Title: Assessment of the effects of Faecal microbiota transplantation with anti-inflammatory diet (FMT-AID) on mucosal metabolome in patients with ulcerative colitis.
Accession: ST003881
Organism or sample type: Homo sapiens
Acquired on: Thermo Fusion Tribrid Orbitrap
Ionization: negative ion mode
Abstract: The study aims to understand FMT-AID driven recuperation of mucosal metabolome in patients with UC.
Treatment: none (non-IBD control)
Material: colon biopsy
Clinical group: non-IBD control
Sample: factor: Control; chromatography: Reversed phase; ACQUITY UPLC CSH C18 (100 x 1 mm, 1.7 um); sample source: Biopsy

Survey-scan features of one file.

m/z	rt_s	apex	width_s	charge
420.2604	660	2.8e4	128	-
365.2698	660	2.8e4	9	-
635.4797	660	2.0e4	7	-
339.2115	660	1.2e4	25	-
129.9362	660	1.0e4	9	-
260.9165	660	1.0e4	11	-
434.2680	661	8.9e4	9	1
490.3304	661	8.2e4	20	1
614.3465	661	5.5e4	7	-
778.5603	661	4.6e4	64	1
383.1896	661	1.6e4	11	-
405.2778	661	1.6e4	105	-
157.0117	661	1.0e4	12	-
436.2917	661	1.0e4	46	-
140.0352	661	7.5e3	11	-
485.2827	663	8.8e4	98	1
173.5393	663	6.2e4	30	-
514.2778	663	4.8e4	103	-
750.5456	663	4.5e4	96	-
747.5182	663	1.4e4	59	-
741.5277	663	1.2e4	41	-
325.2749	663	1.1e4	11	-
666.0599	663	1.1e4	55	-
329.2700	663	9.1e3	14	-
299.1421	663	8.6e3	37	-
690.6048	663	8.4e3	9	-
480.3099	665	9.4e4	9	1
540.3551	665	6.4e4	7	1
626.2770	665	5.1e4	9	1
283.2644	665	3.9e4	27	-
257.2124	665	3.4e4	11	-
557.3212	665	2.7e4	7	-
612.2615	665	2.6e4	7	-
568.4947	665	2.6e4	14	-
580.4947	665	1.8e4	18	-
325.2384	665	1.8e4	18	-
670.2890	665	1.5e4	7	-
540.3691	665	1.5e4	7	-
467.3745	665	1.1e4	20	-
771.5190	665	1.1e4	66	-
